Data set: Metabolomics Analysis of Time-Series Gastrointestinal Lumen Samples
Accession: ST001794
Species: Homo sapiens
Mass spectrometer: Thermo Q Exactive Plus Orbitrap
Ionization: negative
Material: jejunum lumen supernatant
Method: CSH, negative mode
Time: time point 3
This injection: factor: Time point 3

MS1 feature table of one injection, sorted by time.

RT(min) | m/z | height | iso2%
11.43 | 159.977 | 1.3e5 | -
11.43 | 332.270 | 7.7e4 | -
11.43 | 300.008 | 7.4e4 | -
11.44 | 450.313 | 2.7e5 | -
11.44 | 416.952 | 1.6e5 | -
11.45 | 262.020 | 2.3e5 | -
11.45 | 284.267 | 2.1e5 | -
11.45 | 577.413 | 2.0e5 | -
11.45 | 352.977 | 1.4e5 | -
11.45 | 300.911 | 7.6e4 | -
11.46 | 465.325 | 2.1e5 | -
11.46 | 420.322 | 1.7e5 | -
11.46 | 160.972 | 8.4e4 | -
11.46 | 820.641 | 8.0e4 | -
11.46 | 455.249 | 1.3e5 | -
11.46 | 234.981 | 8.1e4 | -
11.46 | 777.591 | 8.0e4 | -
11.47 | 316.983 | 2.9e5 | -
11.47 | 281.248 | 1.8e5 | -
11.47 | 330.962 | 8.5e4 | -
11.47 | 350.962 | 7.8e4 | -
11.47 | 246.980 | 7.6e4 | -
11.47 | 394.262 | 7.2e4 | -
11.48 | 366.992 | 2.9e5 | -
11.48 | 388.029 | 2.1e5 | -
11.48 | 359.997 | 1.4e5 | -
11.48 | 154.995 | 1.4e5 | -
11.48 | 379.279 | 7.2e4 | -
11.49 | 192.957 | 1.8e5 | -
11.49 | 234.920 | 1.4e5 | -
11.49 | 166.992 | 7.7e4 | -
11.49 | 440.996 | 6.4e5 | -
11.49 | 218.005 | 3.1e5 | -
11.49 | 373.046 | 2.4e5 | -
11.49 | 427.017 | 2.1e5 | -
11.49 | 445.220 | 2.0e5 | -
11.49 | 934.727 | 1.5e5 | -
11.49 | 418.912 | 7.7e4 | -
11.49 | 409.290 | 7.6e4 | -
11.49 | 305.014 | 7.3e4 | -
11.50 | 181.008 | 1.7e5 | -
11.50 | 359.030 | 1.6e5 | -
11.50 | 605.003 | 7.5e4 | -
11.51 | 236.970 | 4.1e5 | -
11.51 | 196.024 | 1.3e5 | -
11.51 | 564.988 | 7.5e4 | -
11.52 | 426.981 | 4.4e5 | -
11.52 | 248.996 | 2.5e5 | -
11.52 | 409.244 | 1.6e5 | -
11.52 | 445.352 | 1.4e5 | -
11.53 | 135.034 | 2.6e5 | -
11.53 | 511.016 | 1.5e5 | -
11.53 | 140.986 | 2.5e5 | -
11.53 | 212.047 | 1.4e5 | -
11.54 | 212.100 | 1.9e5 | -
11.54 | 412.917 | 1.6e5 | -
11.54 | 215.081 | 7.2e4 | -
11.55 | 466.972 | 1.3e5 | -
11.55 | 456.016 | 7.6e4 | -
11.56 | 118.028 | 2.2e5 | -
11.56 | 176.982 | 1.7e5 | -
11.57 | 139.005 | 4.5e5 | -
11.58 | 280.978 | 2.3e5 | -
11.58 | 239.095 | 1.9e5 | -
11.58 | 127.036 | 1.3e5 | -
11.59 | 426.932 | 2.0e5 | -
11.59 | 482.332 | 8.1e4 | -
11.59 | 495.005 | 1.6e5 | -
11.59 | 430.968 | 1.4e5 | -
11.60 | 330.999 | 4.4e5 | -
11.60 | 362.981 | 2.6e5 | -
11.60 | 141.009 | 2.5e5 | -
11.60 | 455.049 | 1.2e5 | -
11.60 | 213.015 | 7.6e4 | -
11.61 | 234.981 | 7.6e4 | -
11.62 | 374.013 | 2.1e5 | -
11.62 | 320.970 | 1.4e5 | -
11.62 | 212.926 | 2.8e5 | -
11.62 | 211.227 | 2.4e5 | -
11.62 | 118.968 | 2.2e5 | -
11.62 | 508.984 | 2.0e5 | -
11.62 | 330.963 | 1.2e5 | -
11.63 | 128.003 | 2.2e5 | -
11.63 | 146.023 | 7.8e4 | -
11.64 | 148.112 | 1.9e5 | -
11.64 | 213.133 | 1.8e5 | -
11.64 | 418.966 | 1.3e5 | -
11.64 | 266.962 | 1.9e5 | -
11.64 | 240.944 | 1.5e5 | -
11.64 | 347.010 | 1.5e5 | -
11.64 | 262.926 | 1.1e5 | -
11.65 | 212.048 | 1.8e5 | -
11.66 | 263.012 | 2.4e5 | -
11.68 | 198.974 | 1.4e5 | -
11.68 | 299.005 | 8.7e5 | -
11.68 | 455.012 | 7.3e5 | -
11.68 | 469.028 | 6.0e5 | -
11.68 | 305.058 | 6.0e5 | -
11.68 | 291.043 | 4.0e5 | -
11.68 | 523.000 | 3.5e5 | -
11.68 | 413.002 | 3.3e5 | -
11.68 | 348.965 | 3.1e5 | -
11.68 | 537.015 | 2.7e5 | -
11.68 | 427.017 | 2.3e5 | -
11.68 | 141.048 | 2.1e5 | -
11.68 | 497.001 | 2.0e5 | -
11.68 | 445.220 | 1.9e5 | -
11.68 | 551.031 | 1.8e5 | -
11.68 | 444.983 | 1.7e5 | -
11.68 | 370.243 | 1.6e5 | -
11.68 | 306.955 | 1.4e5 | -
11.68 | 934.727 | 1.4e5 | -
11.68 | 493.358 | 7.7e4 | -
11.68 | 232.978 | 7.5e4 | -
11.68 | 511.016 | 7.2e4 | -
11.69 | 381.008 | 4.6e5 | -
11.69 | 345.014 | 4.3e5 | -
11.69 | 143.990 | 1.5e5 | -
11.69 | 590.988 | 7.7e4 | -
11.70 | 332.995 | 1.8e5 | -
11.70 | 564.988 | 1.3e5 | -
11.70 | 331.036 | 7.8e4 | -
11.70 | 550.972 | 7.3e4 | -
11.71 | 141.009 | 2.6e5 | -
11.71 | 220.019 | 7.8e4 | -
11.71 | 482.985 | 1.9e5 | -
11.71 | 483.327 | 1.6e5 | -
11.71 | 455.249 | 7.5e4 | -
11.72 | 368.246 | 3.5e5 | -
11.72 | 450.313 | 2.1e5 | -
11.72 | 215.081 | 7.4e4 | -
11.73 | 388.028 | 2.4e5 | -
11.73 | 394.262 | 1.5e5 | -
11.73 | 322.948 | 8.3e4 | -
11.73 | 160.972 | 8.0e4 | -
11.73 | 196.024 | 7.8e4 | -
11.73 | 409.290 | 7.1e4 | -
11.74 | 672.414 | 8.5e4 | -
11.74 | 306.026 | 3.5e5 | -
11.74 | 115.919 | 2.1e5 | -
11.74 | 379.280 | 1.2e5 | -
11.75 | 135.034 | 2.9e5 | -
11.75 | 819.638 | 2.5e5 | -
11.75 | 300.125 | 1.9e5 | -
11.75 | 620.462 | 1.6e5 | -
11.75 | 238.968 | 8.8e4 | -
11.76 | 171.138 | 3.8e5 | -
11.76 | 224.022 | 2.6e5 | -
11.76 | 129.091 | 2.2e5 | -
11.76 | 129.054 | 1.7e5 | -
11.76 | 392.271 | 7.9e4 | -
11.77 | 194.987 | 3.6e5 | -
11.77 | 212.926 | 2.7e5 | -
11.77 | 211.227 | 2.4e5 | -
11.77 | 365.266 | 2.0e5 | -
11.77 | 290.175 | 1.8e5 | -
11.77 | 494.968 | 1.8e5 | -
11.77 | 258.079 | 1.7e5 | -
11.77 | 144.110 | 9.2e4 | -
11.77 | 359.998 | 8.3e4 | -
11.77 | 174.112 | 8.1e4 | -
11.77 | 116.024 | 7.6e4 | -
11.77 | 344.978 | 6.7e5 | -
11.77 | 220.995 | 8.3e4 | -
11.78 | 269.088 | 4.4e5 | -
11.78 | 143.020 | 4.3e5 | -
11.78 | 240.105 | 2.4e5 | -
11.78 | 330.963 | 2.3e5 | -
11.78 | 352.212 | 1.8e5 | -
11.78 | 233.154 | 1.6e5 | -
11.79 | 212.096 | 2.8e5 | -
11.79 | 188.970 | 1.5e5 | -
11.79 | 185.042 | 1.4e5 | -
11.79 | 454.953 | 7.5e4 | -
11.80 | 262.975 | 3.6e5 | -
11.80 | 356.280 | 2.0e5 | -
11.80 | 209.066 | 1.9e5 | -
11.80 | 213.020 | 1.8e5 | -
11.80 | 145.086 | 8.6e4 | -
11.80 | 463.011 | 7.8e4 | -
11.80 | 393.294 | 7.0e5 | -
11.80 | 316.103 | 7.0e5 | -
11.80 | 298.129 | 6.2e5 | -
11.80 | 256.082 | 3.3e5 | -
11.80 | 359.152 | 3.3e5 | -
11.80 | 337.235 | 3.2e5 | -
11.80 | 239.095 | 3.1e5 | -
11.80 | 383.173 | 2.9e5 | -
11.80 | 274.180 | 2.8e5 | -
11.80 | 135.034 | 2.7e5 | -
11.80 | 341.126 | 2.2e5 | -
11.80 | 186.038 | 2.0e5 | -
11.80 | 183.032 | 1.9e5 | -
11.80 | 448.995 | 1.9e5 | -
11.80 | 277.027 | 1.7e5 | -
11.80 | 445.352 | 1.5e5 | -
11.81 | 126.091 | 4.1e5 | -
11.81 | 468.969 | 2.1e5 | -
11.81 | 302.968 | 1.7e5 | -
11.81 | 287.197 | 8.2e4 | -
11.82 | 225.110 | 2.3e5 | -
11.82 | 245.067 | 2.3e5 | -
11.82 | 417.321 | 2.1e5 | -
11.82 | 304.210 | 2.1e5 | -
11.82 | 302.088 | 9.4e4 | -
11.83 | 331.266 | 6.7e5 | -
11.83 | 577.413 | 4.3e5 | -
11.83 | 420.322 | 3.2e5 | -
11.83 | 933.723 | 2.5e5 | -
11.83 | 533.405 | 1.7e5 | -
11.83 | 185.046 | 1.5e5 | -
11.83 | 239.125 | 1.5e5 | -
11.83 | 892.679 | 1.4e5 | -
11.83 | 403.305 | 9.4e4 | -
11.83 | 230.048 | 6.8e5 | -
11.83 | 210.058 | 3.0e5 | -
11.83 | 412.965 | 2.6e5 | -
11.83 | 272.095 | 2.4e5 | -
11.83 | 213.089 | 2.0e5 | -
11.83 | 391.142 | 1.8e5 | -
11.83 | 389.290 | 1.0e5 | -
11.83 | 417.304 | 9.3e4 | -
11.83 | 146.023 | 8.8e4 | -
11.83 | 672.413 | 7.5e4 | -
11.84 | 363.256 | 2.1e5 | -
11.84 | 357.282 | 8.7e4 | -
11.85 | 449.311 | 8.0e5 | -
11.85 | 492.361 | 4.9e5 | -
11.85 | 619.460 | 3.5e5 | -
11.85 | 819.638 | 3.4e5 | -
11.85 | 137.026 | 2.3e5 | -
11.85 | 777.591 | 1.8e5 | -
11.85 | 405.303 | 1.8e5 | -
11.85 | 116.927 | 1.5e5 | -
11.85 | 934.727 | 1.4e5 | -
11.85 | 232.169 | 1.3e5 | -
11.85 | 821.640 | 8.6e4 | -
11.85 | 127.036 | 8.2e4 | -
11.85 | 375.178 | 7.7e4 | -
11.85 | 252.946 | 7.6e4 | -
11.86 | 469.264 | 3.3e5 | -
11.86 | 344.929 | 8.8e4 | -
11.86 | 414.997 | 7.7e4 | -
11.86 | 282.975 | 7.1e4 | -
11.86 | 176.982 | 1.9e5 | -
11.87 | 458.941 | 1.3e5 | -
11.88 | 805.623 | 7.2e4 | -
11.89 | 115.919 | 1.7e5 | -
11.89 | 276.942 | 1.7e5 | -
11.89 | 430.968 | 1.7e5 | -
11.89 | 314.927 | 1.3e5 | -
11.89 | 339.199 | 7.2e4 | -
11.90 | 1001.804 | 2.2e5 | -
11.90 | 213.021 | 1.6e5 | -
11.90 | 942.786 | 1.6e5 | -
11.90 | 705.551 | 1.5e5 | -
11.91 | 444.984 | 1.9e5 | -
11.91 | 358.945 | 8.8e4 | -
11.91 | 359.030 | 7.4e4 | -
11.92 | 143.070 | 1.3e5 | -
11.92 | 426.932 | 7.9e4 | -
11.92 | 551.031 | 1.7e5 | -
11.92 | 262.020 | 1.6e5 | -
11.92 | 350.962 | 1.3e5 | -
11.92 | 374.013 | 1.0e5 | -
11.93 | 265.147 | 8.3e4 | -
11.94 | 135.034 | 2.4e5 | -
11.94 | 445.220 | 2.0e5 | -
11.94 | 215.080 | 1.1e5 | -
11.94 | 159.978 | 8.5e4 | -
11.95 | 341.126 | 1.3e5 | -
11.95 | 429.013 | 7.9e4 | -
11.96 | 141.046 | 2.7e5 | -
11.96 | 212.052 | 2.5e5 | -
11.96 | 211.226 | 2.4e5 | -
11.96 | 320.934 | 8.2e4 | -
11.96 | 891.677 | 2.3e5 | -
11.96 | 213.135 | 1.7e5 | -
11.96 | 941.784 | 1.7e5 | -
11.96 | 306.955 | 1.5e5 | -
11.96 | 215.081 | 1.2e5 | -
11.96 | 409.243 | 8.6e4 | -
11.96 | 308.951 | 8.2e4 | -
11.97 | 511.015 | 7.2e4 | -
11.98 | 211.066 | 7.4e4 | -
11.99 | 135.034 | 2.5e5 | -
11.99 | 391.149 | 7.3e4 | -
12.00 | 121.028 | 2.7e5 | -
12.00 | 1073.843 | 2.3e5 | -
12.00 | 141.010 | 2.3e5 | -
12.00 | 465.324 | 2.1e5 | -
12.00 | 892.679 | 1.5e5 | -
12.00 | 388.958 | 8.7e4 | -
12.00 | 326.187 | 8.5e4 | -
12.00 | 131.070 | 8.3e4 | -
12.00 | 393.171 | 8.1e4 | -
12.00 | 481.329 | 4.5e5 | -
12.00 | 820.640 | 2.5e5 | -
12.00 | 266.962 | 2.3e5 | -
12.01 | 212.014 | 7.0e5 | -
12.01 | 135.034 | 2.4e5 | -
12.01 | 391.317 | 1.6e5 | -
12.01 | 778.593 | 7.9e4 | -
12.01 | 242.985 | 7.2e4 | -
12.02 | 156.980 | 1.5e5 | -
12.02 | 212.103 | 9.4e4 | -
12.03 | 184.096 | 7.4e4 | -
12.03 | 482.984 | 1.2e5 | -
12.04 | 140.107 | 8.4e4 | -
12.05 | 885.936 | 1.6e5 | -
12.05 | 330.963 | 1.3e5 | -
12.05 | 367.256 | 8.0e4 | -
12.05 | 379.279 | 7.9e4 | -
12.06 | 269.088 | 2.5e5 | -
12.06 | 483.327 | 2.2e5 | -
12.06 | 334.106 | 7.8e4 | -
12.06 | 213.133 | 1.6e5 | -
12.06 | 942.788 | 1.5e5 | -
12.06 | 181.053 | 1.4e5 | -
12.06 | 304.207 | 8.2e4 | -
12.07 | 137.026 | 1.7e5 | -
12.07 | 192.957 | 1.5e5 | -
12.08 | 139.005 | 8.4e5 | -
12.08 | 933.724 | 1.9e5 | -
12.08 | 282.975 | 1.3e5 | -
12.08 | 341.126 | 1.2e5 | -
12.09 | 185.046 | 7.5e4 | -
12.10 | 255.153 | 1.8e5 | -
12.10 | 482.332 | 1.6e5 | -
12.10 | 213.019 | 1.4e5 | -
12.10 | 252.946 | 1.2e5 | -
12.10 | 123.007 | 7.2e4 | -
12.10 | 186.038 | 7.2e4 | -
12.10 | 304.212 | 1.4e5 | -
12.11 | 163.111 | 2.5e5 | -
12.12 | 212.052 | 2.7e5 | -
12.12 | 135.034 | 2.5e5 | -
12.13 | 928.986 | 1.4e5 | -
12.13 | 433.351 | 7.2e4 | -
12.15 | 416.953 | 1.7e5 | -
12.15 | 199.044 | 1.3e5 | -
12.16 | 334.949 | 2.0e5 | -
12.16 | 137.026 | 1.4e5 | -
12.16 | 391.144 | 1.3e5 | -
12.16 | 465.324 | 2.0e5 | -
12.16 | 1013.822 | 1.6e5 | -
12.16 | 241.216 | 7.7e4 | -
12.17 | 1115.891 | 4.7e5 | -
12.17 | 1117.892 | 2.7e5 | -
12.17 | 1056.871 | 2.5e5 | -
12.17 | 365.266 | 2.4e5 | -
12.17 | 927.983 | 2.4e5 | -
12.17 | 220.019 | 2.0e5 | -
12.17 | 1074.847 | 1.9e5 | -
12.17 | 194.987 | 1.3e5 | -
12.17 | 1101.876 | 8.2e4 | -
12.17 | 273.978 | 7.1e4 | -
12.18 | 297.152 | 3.2e5 | -
12.18 | 213.089 | 1.8e5 | -
12.19 | 198.051 | 7.4e4 | -
12.20 | 212.926 | 2.4e5 | -
12.20 | 158.125 | 1.3e5 | -
12.20 | 150.000 | 1.1e5 | -
12.20 | 389.290 | 1.4e5 | -
12.21 | 1116.893 | 4.0e5 | -
12.21 | 970.028 | 1.5e5 | -
12.22 | 325.183 | 6.3e5 | -
12.22 | 370.243 | 2.7e5 | -
12.22 | 364.977 | 1.3e5 | -
12.22 | 304.207 | 9.4e4 | -
12.22 | 241.106 | 7.6e4 | -
12.22 | 334.106 | 7.3e4 | -
12.23 | 284.267 | 5.2e5 | -
12.23 | 439.282 | 2.3e5 | -
12.23 | 394.262 | 2.0e5 | -
12.23 | 1057.872 | 1.4e5 | -
12.23 | 1371.131 | 1.3e5 | -
12.23 | 297.242 | 1.3e5 | -
12.23 | 245.983 | 1.2e5 | -
12.23 | 156.980 | 1.2e5 | -
12.23 | 332.235 | 1.2e5 | -
12.24 | 215.081 | 1.0e5 | -
12.25 | 146.023 | 1.3e5 | -
12.26 | 281.248 | 3.0e5 | -
12.26 | 212.100 | 1.8e5 | -
12.26 | 198.974 | 1.7e5 | -
12.26 | 383.174 | 1.3e5 | -
12.27 | 311.168 | 6.9e5 | -
12.27 | 227.201 | 2.4e5 | -
12.27 | 1055.869 | 2.4e5 | -
12.27 | 134.046 | 2.2e5 | -
12.27 | 417.321 | 2.1e5 | -
12.27 | 357.283 | 2.0e5 | -
12.27 | 212.052 | 2.0e5 | -
12.27 | 465.325 | 1.9e5 | -
12.27 | 333.262 | 1.8e5 | -
12.27 | 1013.079 | 1.8e5 | -
12.27 | 1012.076 | 1.7e5 | -
12.27 | 1370.130 | 1.2e5 | -
12.27 | 140.107 | 1.1e5 | -
